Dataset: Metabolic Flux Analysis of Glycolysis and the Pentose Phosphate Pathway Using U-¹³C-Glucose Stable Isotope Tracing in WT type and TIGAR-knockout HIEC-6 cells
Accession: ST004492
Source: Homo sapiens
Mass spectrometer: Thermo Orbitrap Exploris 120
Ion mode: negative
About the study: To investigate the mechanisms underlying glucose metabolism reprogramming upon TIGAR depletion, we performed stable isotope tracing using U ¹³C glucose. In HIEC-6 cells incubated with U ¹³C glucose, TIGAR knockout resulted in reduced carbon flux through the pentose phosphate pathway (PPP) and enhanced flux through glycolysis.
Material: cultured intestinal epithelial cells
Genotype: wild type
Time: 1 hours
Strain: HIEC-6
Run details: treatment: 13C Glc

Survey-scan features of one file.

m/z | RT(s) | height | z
521.9832 | 341 | 2.3e5 | -
607.0602 | 341 | 2.1e5 | -
160.9297 | 341 | 4.4e5 | -
330.8794 | 341 | 3.6e5 | -
630.8181 | 341 | 3.2e5 | -
458.8099 | 341 | 2.9e5 | -
330.8326 | 341 | 2.9e5 | -
444.9527 | 341 | 2.3e5 | -
706.8126 | 341 | 2.1e5 | -
232.8555 | 341 | 2.1e5 | -
317.8686 | 341 | 2.0e5 | -
280.9465 | 341 | 1.6e5 | -
398.8861 | 341 | 1.1e6 | -
177.9402 | 341 | 6.1e5 | -
318.9199 | 341 | 3.7e5 | -
300.8662 | 341 | 2.1e5 | -
416.8502 | 342 | 7.3e5 | -
416.8427 | 342 | 6.7e5 | -
260.9391 | 342 | 5.7e5 | -
610.7995 | 342 | 4.2e5 | -
554.7789 | 342 | 2.5e5 | -
298.8583 | 342 | 4.1e5 | -
556.7866 | 342 | 3.9e5 | -
232.9024 | 342 | 3.8e5 | -
397.8898 | 342 | 3.7e5 | -
676.7455 | 342 | 2.6e5 | -
728.7950 | 342 | 2.6e5 | -
514.8276 | 342 | 2.3e5 | -
300.9093 | 342 | 2.1e5 | -
279.9491 | 342 | 1.8e5 | -
176.8899 | 342 | 1.0e6 | -
176.9312 | 342 | 9.4e5 | -
202.9324 | 342 | 4.6e5 | -
203.0741 | 342 | 2.6e5 | -
420.8680 | 342 | 1.8e5 | -
428.8473 | 342 | 1.6e5 | -
254.9133 | 343 | 9.6e5 | -
532.8410 | 343 | 7.0e5 | -
259.8585 | 343 | 3.2e5 | -
585.0769 | 343 | 2.4e5 | -
634.7453 | 343 | 2.0e5 | -
474.8129 | 343 | 1.6e5 | -
345.0089 | 343 | 1.2e6 | -
448.8154 | 343 | 6.3e5 | -
234.0287 | 343 | 3.2e5 | -
174.9469 | 343 | 7.3e5 | -
535.0373 | 343 | 7.8e5 | 1
554.8229 | 343 | 3.1e5 | -
762.7323 | 343 | 2.6e5 | -
152.9864 | 344 | 5.7e5 | -
568.7743 | 344 | 1.9e5 | -
296.8695 | 344 | 1.7e5 | -
665.7539 | 344 | 1.9e5 | -
229.0119 | 344 | 1.7e5 | -
134.8947 | 344 | 1.1e6 | -
196.9026 | 344 | 4.2e5 | -
197.8993 | 344 | 2.7e5 | -
336.9733 | 344 | 2.0e5 | -
342.9931 | 344 | 1.6e5 | -
613.1400 | 345 | 1.4e6 | 1
388.0651 | 345 | 7.4e5 | 1
566.7789 | 345 | 4.9e5 | -
322.0447 | 345 | 2.0e5 | -
99.9256 | 345 | 1.8e5 | -
470.7973 | 345 | 1.7e5 | -
293.0983 | 345 | 1.7e5 | -
750.7765 | 345 | 1.7e5 | -
616.1501 | 345 | 7.1e5 | 1
391.0753 | 345 | 3.2e5 | -
168.9206 | 345 | 3.1e5 | -
290.0882 | 345 | 2.2e5 | -
641.0904 | 345 | 2.0e5 | -
848.7533 | 345 | 1.6e5 | -
236.0443 | 345 | 5.0e5 | -
265.1480 | 345 | 3.5e5 | -
180.8999 | 345 | 3.5e5 | -
652.8000 | 345 | 2.7e5 | -
231.0275 | 345 | 2.4e5 | -
567.7767 | 346 | 6.3e5 | -
664.7557 | 346 | 3.0e5 | -
120.0316 | 346 | 2.4e5 | -
85.0043 | 346 | 2.0e5 | -
130.0874 | 346 | 2.0e5 | -
196.8895 | 346 | 8.9e5 | -
194.9057 | 346 | 2.2e5 | -
687.7352 | 346 | 1.8e5 | -
247.0321 | 347 | 3.3e5 | -
561.0166 | 347 | 2.2e5 | -
400.9795 | 347 | 2.1e5 | -
456.8462 | 347 | 3.4e5 | -
212.9104 | 347 | 3.3e5 | -
570.0650 | 347 | 1.4e6 | -
168.9812 | 347 | 6.3e5 | -
323.0287 | 347 | 3.2e5 | -
336.8281 | 347 | 3.1e5 | -
567.0366 | 347 | 3.0e5 | -
241.0120 | 347 | 2.6e5 | -
262.8145 | 347 | 2.5e5 | -
569.0518 | 348 | 1.4e6 | -
691.0267 | 348 | 8.3e5 | 1
